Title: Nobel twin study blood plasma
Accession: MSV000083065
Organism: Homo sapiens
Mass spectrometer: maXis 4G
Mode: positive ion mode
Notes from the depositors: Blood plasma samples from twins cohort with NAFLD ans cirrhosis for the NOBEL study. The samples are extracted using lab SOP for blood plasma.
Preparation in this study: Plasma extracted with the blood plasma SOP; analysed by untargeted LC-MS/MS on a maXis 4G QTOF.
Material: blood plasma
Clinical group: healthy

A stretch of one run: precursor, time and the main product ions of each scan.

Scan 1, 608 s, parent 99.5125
msms = [(78.001,5),(78.997,23),(79.993,7),(84.946,4),(84.994,5),(88.005,46),(88.125,6),(89.003,23),(92.998,2),(93.956,4),(94.002,4),(96.006,5),(96.987,7),(97.010,100),(98.008,21)]

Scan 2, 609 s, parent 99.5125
msms = [(78.999,10),(80.995,2),(83.995,5),(87.005,3),(88.004,36),(89.003,13),(89.026,2),(92.947,2),(96.866,3),(97.010,100),(97.069,4),(97.102,3),(98.007,18)]

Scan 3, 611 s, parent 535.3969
msms = [(81.069,7),(111.045,16),(131.087,8),(161.133,11),(205.159,8),(235.242,7),(241.193,10),(251.044,19),(263.239,8),(277.224,10),(281.102,10),(282.279,7),(308.118,6),(329.270,6),(339.251,31),(341.263,7),(351.225,8),(363.172,16),(385.267,7),(387.271,7),(391.290,7),(405.301,8),(407.319,10),(419.237,21),(423.273,6),(475.300,25),(479.378,7),(499.381,10),(501.393,20),(503.407,9),(517.391,19),(519.404,20),(533.241,7),(533.318,7),(533.378,55),(535.394,100)]

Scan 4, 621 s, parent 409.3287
msms = [(86.100,6),(95.049,4),(99.081,4),(100.115,4),(104.112,5),(109.104,7),(118.981,3),(125.004,5),(131.002,4),(133.103,4),(135.121,4),(146.996,4),(147.118,4),(153.971,4),(154.080,4),(163.024,3),(166.944,4),(168.981,3),(170.032,4),(184.072,36),(193.113,4),(199.027,4),(211.148,5),(217.046,4),(264.265,6),(277.012,4),(323.261,4),(327.232,5),(347.301,4),(347.323,4),(363.230,7),(363.325,4),(373.310,6),(393.012,5),(407.260,4),(409.331,100)]

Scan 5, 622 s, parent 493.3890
msms = [(81.072,13),(109.102,21),(135.116,14),(145.100,18),(147.116,18),(149.132,17),(161.130,24),(171.118,22),(183.119,15),(184.073,52),(187.149,15),(191.108,13),(219.216,13),(263.240,13),(291.235,21),(293.251,20),(299.244,17),(331.264,14),(333.275,13),(359.297,17),(359.329,17),(365.269,16),(379.277,17),(415.367,16),(431.393,30),(433.374,17),(439.360,15),(441.368,22),(457.367,34),(458.379,38),(459.379,30),(475.383,100),(476.374,23),(477.387,26),(490.363,51),(491.377,42)]

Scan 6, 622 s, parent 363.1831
msms = [(78.018,11),(112.125,13),(122.973,25),(131.002,19),(144.998,12),(145.016,11),(153.028,12),(154.968,16),(158.976,15),(162.970,11),(168.980,17),(172.008,13),(172.989,13),(173.021,16),(175.995,17),(179.015,11),(184.989,32),(186.999,14),(187.016,19),(189.006,41),(205.021,22),(209.011,17),(214.011,13),(227.051,13),(229.032,18),(230.872,12),(231.046,16),(266.090,17),(267.088,38),(283.081,12),(301.144,14),(321.130,12),(325.171,15),(361.178,14),(361.224,12),(363.179,100)]

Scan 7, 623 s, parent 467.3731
msms = [(81.070,92),(86.099,48),(93.069,35),(95.084,34),(99.081,43),(107.086,48),(111.092,37),(149.131,52),(151.110,58),(175.149,52),(184.075,37),(185.164,34),(205.098,35),(233.228,40),(235.257,36),(246.235,52),(257.233,39),(263.239,36),(266.237,34),(275.205,45),(293.248,34),(317.247,40),(351.287,35),(389.347,46),(391.352,44),(413.347,60),(415.358,100),(421.367,36),(428.366,50),(428.741,42),(432.364,49),(433.372,72),(447.336,35),(449.379,44),(465.349,62),(465.386,37)]

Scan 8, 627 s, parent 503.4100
msms = [(109.101,14),(114.064,12),(119.086,14),(121.061,12),(123.124,15),(156.962,14),(160.864,11),(170.994,16),(184.072,26),(185.013,20),(185.137,12),(199.153,18),(201.163,10),(204.983,19),(221.152,11),(239.037,17),(243.059,11),(249.095,10),(263.237,12),(279.090,12),(281.101,33),(299.112,25),(361.225,26),(372.294,15),(387.327,16),(393.297,13),(421.224,10),(465.369,20),(483.381,11),(485.369,16),(486.387,16),(487.397,19),(501.276,13),(501.357,22),(501.394,61),(503.410,100)]

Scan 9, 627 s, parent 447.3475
msms = [(95.084,13),(109.099,8),(133.100,15),(143.084,8),(145.105,7),(151.110,8),(152.012,8),(153.093,8),(155.005,8),(175.148,19),(205.813,8),(215.182,8),(235.171,14),(237.184,8),(249.047,8),(249.196,8),(301.254,8),(305.212,9),(306.254,8),(331.264,15),(371.329,10),(385.306,14),(389.348,15),(399.320,9),(401.338,13),(403.350,7),(404.350,7),(411.326,27),(412.332,10),(413.342,31),(414.354,11),(429.339,9),(431.343,21),(445.171,7),(445.344,11),(447.352,100)]

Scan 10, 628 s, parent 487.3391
msms = [(95.090,2),(105.070,2),(109.100,3),(119.084,2),(131.086,2),(175.154,4),(184.069,2),(197.081,4),(209.118,5),(211.127,3),(219.140,3),(231.133,3),(237.150,9),(239.162,27),(240.163,3),(245.152,77),(246.156,19),(247.168,26),(248.171,7),(261.149,4),(263.048,2),(263.163,54),(264.163,6),(265.179,35),(266.184,6),(273.182,18),(274.183,2),(279.228,2),(301.222,2),(303.226,3),(321.245,3),(375.172,5),(437.357,2),(485.269,2),(485.364,18),(487.341,100)]

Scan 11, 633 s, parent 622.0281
msms = [(114.066,2),(168.005,2),(181.084,3),(184.072,8),(206.973,4),(209.873,2),(210.925,3),(212.910,3),(225.082,2),(227.924,3),(228.907,3),(245.937,3),(246.926,3),(246.982,2),(252.934,2),(268.965,2),(269.936,2),(272.923,2),(287.944,8),(289.936,2),(290.929,7),(309.952,3),(311.946,3),(331.954,3),(351.964,2),(393.966,3),(457.981,5),(477.377,2),(477.990,6),(490.247,2),(501.248,2),(540.008,11),(579.331,3),(619.337,3),(619.486,10),(622.030,100)]

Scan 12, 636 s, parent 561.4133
msms = [(83.086,1),(110.976,1),(132.972,1),(135.115,1),(140.995,1),(163.078,1),(177.023,2),(181.052,2),(184.076,4),(185.011,4),(195.067,2),(215.056,1),(219.016,1),(238.155,1),(238.981,1),(241.161,1),(281.106,1),(281.178,1),(283.246,1),(338.250,2),(339.177,1),(339.253,3),(386.728,1),(488.734,1),(525.307,6),(527.293,1),(527.380,2),(543.409,3),(544.400,2),(545.421,2),(558.386,3),(559.129,6),(559.310,2),(559.390,8),(559.529,1),(561.414,100)]

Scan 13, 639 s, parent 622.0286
msms = [(125.000,5),(152.995,3),(153.021,2),(170.997,5),(182.997,3),(184.077,5),(185.013,2),(189.004,3),(237.106,3),(247.935,5),(254.922,4),(257.079,3),(267.938,4),(269.101,5),(289.951,4),(331.955,2),(337.178,3),(339.180,8),(354.195,5),(355.196,5),(357.197,7),(357.309,2),(358.193,3),(359.182,3),(413.980,4),(540.005,12),(558.018,7),(577.326,3),(579.341,2),(580.364,3),(618.469,3),(619.410,4),(619.458,6),(620.452,4),(620.492,3),(622.031,100)]

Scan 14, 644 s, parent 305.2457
msms = [(83.047,8),(83.086,8),(127.077,14),(129.088,14),(133.105,10),(136.990,15),(139.076,13),(142.999,9),(144.067,11),(163.149,13),(178.007,9),(181.048,13),(211.089,10),(215.009,7),(215.040,13),(218.864,13),(221.080,6),(227.064,11),(229.034,8),(235.052,9),(235.120,8),(251.041,8),(256.142,11),(263.196,15),(266.259,8),(269.901,6),(271.096,10),(276.163,6),(303.154,13),(305.250,100)]

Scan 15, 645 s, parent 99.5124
msms = [(79.000,10),(84.942,4),(88.005,62),(89.003,5),(92.948,7),(97.010,100),(98.008,26)]

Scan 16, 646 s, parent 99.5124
msms = [(79.000,19),(83.994,7),(88.004,100),(88.089,8),(89.002,27),(90.000,6),(92.094,6),(97.010,85),(98.007,33)]

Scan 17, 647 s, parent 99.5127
msms = [(78.999,26),(79.997,10),(84.996,7),(88.005,47),(89.002,21),(93.998,6),(97.010,100),(98.007,41)]

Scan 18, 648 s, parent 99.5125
msms = [(78.996,6),(79.997,7),(84.993,2),(88.004,78),(89.003,8),(94.002,3),(97.010,100),(98.007,11)]

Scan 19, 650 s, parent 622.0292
msms = [(95.084,5),(145.102,5),(176.986,4),(192.979,4),(199.006,4),(204.131,4),(225.061,4),(232.926,5),(271.935,4),(287.948,7),(288.926,4),(291.939,4),(297.121,4),(311.253,4),(332.939,7),(336.181,4),(339.181,4),(351.955,4),(354.191,8),(355.191,6),(357.199,7),(359.186,5),(361.226,5),(393.969,9),(415.980,4),(475.987,6),(477.993,12),(478.324,5),(540.007,13),(541.007,5),(558.012,6),(579.334,6),(618.479,20),(619.485,23),(620.452,6),(622.028,100)]

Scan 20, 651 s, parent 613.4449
msms = [(113.127,2),(151.153,2),(154.115,2),(184.076,2),(215.037,2),(221.115,4),(223.179,2),(243.217,2),(245.229,2),(279.232,3),(280.996,2),(282.247,3),(295.216,3),(315.155,2),(331.196,3),(333.207,2),(341.161,2),(411.143,2),(421.367,2),(431.392,2),(509.298,2),(531.278,2),(555.217,2),(560.475,2),(565.652,2),(575.335,3),(575.473,4),(577.320,2),(593.475,4),(595.525,2),(595.557,2),(596.532,2),(610.355,2),(611.346,4),(611.443,6),(613.444,100)]

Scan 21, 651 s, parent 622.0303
msms = [(127.939,3),(184.074,3),(185.978,3),(191.005,3),(211.125,3),(214.929,3),(219.069,3),(227.928,4),(247.934,3),(250.929,3),(287.948,7),(289.139,4),(289.946,4),(290.929,3),(294.087,3),(297.148,3),(337.173,5),(355.213,3),(357.216,3),(359.197,5),(373.963,4),(391.204,3),(393.970,4),(413.268,3),(435.733,4),(455.986,4),(503.245,3),(540.003,11),(558.029,3),(563.354,3),(565.340,3),(618.479,7),(619.409,6),(619.484,7),(620.498,3),(622.030,100)]

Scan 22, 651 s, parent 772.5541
msms = [(86.097,3),(125.000,7),(184.074,100),(185.078,7),(752.528,3),(754.539,19),(755.540,10),(756.549,2),(768.591,9),(769.597,9),(770.595,4)]

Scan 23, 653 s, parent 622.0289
msms = [(104.075,3),(137.098,5),(184.991,3),(188.027,3),(210.919,4),(212.913,5),(214.079,3),(224.922,3),(225.044,4),(227.934,4),(244.931,3),(245.939,4),(247.933,4),(248.928,5),(269.934,5),(272.937,4),(285.951,7),(289.943,4),(309.959,4),(331.948,3),(350.154,4),(353.292,3),(393.978,4),(434.332,3),(455.984,3),(478.003,7),(540.005,13),(541.010,4),(558.014,4),(578.334,4),(605.516,4),(618.485,7),(619.495,6),(620.344,4),(620.482,3),(622.028,100)]

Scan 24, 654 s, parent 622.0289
msms = [(83.085,2),(147.952,2),(179.153,3),(184.073,5),(191.005,2),(194.933,2),(210.920,2),(213.016,3),(216.051,2),(227.928,8),(243.935,2),(247.903,2),(247.938,2),(267.942,6),(268.994,3),(290.920,2),(297.128,3),(309.952,4),(331.955,6),(334.186,2),(351.955,3),(388.207,2),(391.205,3),(393.970,5),(419.088,3),(455.997,5),(477.983,3),(540.007,12),(558.021,3),(563.363,3),(604.554,2),(618.487,4),(619.384,4),(619.488,5),(620.436,2),(622.031,100)]

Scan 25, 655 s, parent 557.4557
msms = [(81.069,7),(95.087,14),(97.103,15),(109.102,11),(121.103,7),(138.099,7),(157.109,10),(165.167,7),(167.144,9),(170.999,6),(173.131,10),(179.184,10),(184.074,11),(185.017,6),(185.075,8),(203.176,6),(214.992,6),(251.194,7),(263.242,7),(265.212,9),(293.246,8),(299.264,11),(303.233,9),(335.298,6),(365.270,7),(408.210,6),(415.355,9),(418.329,8),(445.356,6),(463.406,6),(478.343,7),(538.411,7),(539.438,14),(541.469,6),(555.284,7),(557.457,100)]

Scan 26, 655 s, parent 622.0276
msms = [(109.099,4),(117.071,4),(156.976,3),(167.996,3),(184.073,10),(225.924,5),(227.922,5),(228.913,3),(229.920,6),(232.923,3),(245.050,3),(246.918,4),(252.913,4),(262.939,4),(269.941,5),(279.174,3),(285.943,5),(287.952,4),(292.917,4),(327.141,5),(349.965,5),(393.971,4),(457.978,3),(477.990,4),(540.003,10),(541.017,3),(562.350,3),(579.341,5),(579.395,3),(581.357,5),(583.241,5),(583.397,3),(604.656,3),(618.482,12),(619.492,8),(622.029,100)]

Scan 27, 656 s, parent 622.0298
msms = [(143.082,3),(182.133,3),(184.074,7),(185.017,8),(185.949,4),(194.094,3),(197.087,3),(208.968,3),(225.933,3),(227.928,5),(243.943,7),(245.935,4),(246.925,4),(247.934,5),(248.912,4),(258.226,4),(267.937,4),(287.100,3),(289.944,6),(305.259,4),(309.954,3),(311.948,6),(331.955,10),(338.184,4),(391.191,4),(391.971,5),(393.974,3),(446.257,3),(455.989,10),(477.987,6),(540.008,12),(558.016,3),(597.362,6),(618.470,7),(619.479,5),(622.028,100)]

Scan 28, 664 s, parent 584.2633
msms = [(109.103,5),(145.104,2),(197.110,3),(199.117,3),(211.122,2),(212.092,3),(212.128,4),(225.102,7),(226.107,3),(227.118,7),(239.117,2),(269.107,2),(271.113,3),(271.145,10),(272.146,5),(279.231,2),(284.116,3),(286.132,13),(299.139,100),(300.140,20),(301.210,3),(391.195,2),(541.314,2),(581.358,3),(584.266,24)]

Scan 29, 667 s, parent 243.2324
msms = [(76.074,13),(81.073,17),(83.090,31),(85.066,18),(93.026,16),(95.087,15),(97.067,38),(116.972,15),(117.094,20),(123.114,12),(141.961,22),(151.985,8),(155.005,15),(165.161,10),(206.109,10),(210.882,16),(233.900,27),(236.891,17),(243.234,100)]

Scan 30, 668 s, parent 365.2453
msms = [(79.054,6),(80.022,5),(99.119,3),(109.063,4),(109.103,3),(117.958,2),(123.078,6),(144.980,4),(149.021,13),(153.129,5),(166.063,5),(176.975,2),(179.104,4),(184.072,10),(191.003,4),(209.077,3),(211.867,4),(221.119,3),(221.951,2),(238.040,3),(250.013,4),(253.038,3),(262.180,4),(263.041,1),(264.275,5),(274.918,3),(280.139,3),(306.169,4),(315.192,4),(320.247,3),(338.797,2),(346.043,4),(349.178,4),(363.221,3),(363.295,2),(365.247,100)]

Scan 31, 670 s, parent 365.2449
msms = [(101.061,9),(109.099,17),(111.118,16),(114.978,13),(121.101,14),(155.014,14),(170.998,9),(181.028,10),(184.074,14),(186.978,14),(192.178,15),(194.052,10),(194.116,15),(196.025,9),(197.126,9),(201.027,12),(201.044,14),(204.089,11),(216.860,10),(224.117,13),(233.230,12),(262.253,22),(263.180,12),(279.081,14),(279.124,16),(285.283,15),(302.868,12),(306.822,12),(307.115,13),(309.170,14),(327.073,15),(334.199,9),(351.230,16),(363.175,15),(363.247,10),(365.245,100)]

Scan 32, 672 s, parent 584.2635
msms = [(197.108,4),(198.113,2),(210.089,3),(211.087,6),(211.123,3),(212.091,2),(212.129,3),(213.101,2),(224.101,2),(225.103,5),(226.106,3),(227.119,7),(228.122,2),(239.118,6),(240.126,4),(254.118,2),(269.103,2),(271.107,3),(271.146,5),(285.122,2),(286.132,23),(287.137,4),(299.140,100),(300.143,18),(301.146,3),(569.242,2),(584.261,21)]

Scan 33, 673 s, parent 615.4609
msms = [(95.086,6),(137.059,8),(145.100,4),(151.145,4),(163.074,5),(181.111,5),(184.077,9),(191.148,5),(195.098,8),(207.038,5),(227.125,4),(277.213,9),(286.134,7),(287.133,8),(295.221,9),(297.066,5),(297.235,5),(299.139,14),(315.138,9),(318.160,6),(318.252,5),(331.166,12),(338.236,7),(356.085,5),(359.086,4),(394.743,4),(478.316,5),(559.326,6),(577.347,6),(579.335,8),(587.373,5),(599.492,5),(611.493,5),(613.226,5),(613.455,9),(615.461,100)]

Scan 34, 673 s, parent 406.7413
msms = [(87.080,8),(95.085,9),(121.103,7),(124.968,8),(125.001,10),(132.997,7),(151.146,7),(158.108,8),(159.114,9),(163.018,8),(165.166,10),(175.144,7),(181.098,9),(184.074,100),(185.082,17),(195.134,7),(195.998,8),(207.007,8),(226.961,11),(251.111,11),(256.244,11),(262.259,12),(264.270,7),(279.235,7),(288.267,9),(328.378,8),(329.655,7),(332.038,12),(337.170,7),(346.695,9),(351.183,9),(366.203,8),(391.359,8),(396.763,8),(399.242,8),(406.742,12)]

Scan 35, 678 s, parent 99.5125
msms = [(79.000,22),(80.002,8),(83.995,7),(88.005,55),(89.000,10),(92.949,4),(97.010,100),(97.040,4),(97.057,2),(98.006,38)]

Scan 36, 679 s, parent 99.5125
msms = [(79.000,9),(88.005,38),(89.001,12),(90.002,4),(92.950,3),(93.003,4),(97.010,100),(97.956,4),(98.006,25)]

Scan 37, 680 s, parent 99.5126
msms = [(79.000,11),(83.995,12),(84.992,8),(88.004,75),(89.002,11),(96.924,5),(97.010,100),(97.121,4),(98.005,12)]

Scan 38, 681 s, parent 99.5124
msms = [(78.999,13),(88.005,41),(89.003,7),(92.946,5),(97.010,100),(98.008,25)]

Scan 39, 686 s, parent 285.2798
msms = [(83.050,6),(83.083,6),(85.066,7),(85.102,14),(95.084,9),(103.074,10),(116.971,9),(117.089,10),(118.096,6),(125.100,7),(135.100,8),(136.078,8),(150.137,6),(173.159,9),(174.864,7),(202.866,7),(215.202,6),(215.889,7),(226.879,6),(228.898,9),(234.860,10),(238.867,7),(240.888,7),(242.224,9),(243.880,20),(245.878,8),(251.911,9),(261.874,7),(261.899,9),(262.899,7),(263.894,6),(264.879,6),(267.157,7),(279.898,9),(279.917,7),(285.281,100)]

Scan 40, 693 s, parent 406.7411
msms = [(83.088,8),(86.097,10),(93.068,9),(95.085,19),(121.099,11),(135.121,8),(162.978,8),(163.008,12),(174.988,10),(181.018,16),(183.034,11),(184.073,100),(185.015,11),(190.998,10),(195.011,10),(197.082,8),(203.034,8),(209.015,10),(211.038,11),(261.121,8),(263.134,8),(267.097,10),(280.097,9),(281.115,9),(295.189,9),(325.106,9),(335.288,8),(357.749,8),(359.187,8),(362.350,10),(365.204,11),(367.219,16),(369.212,9),(372.712,11),(375.236,10),(406.741,22)]
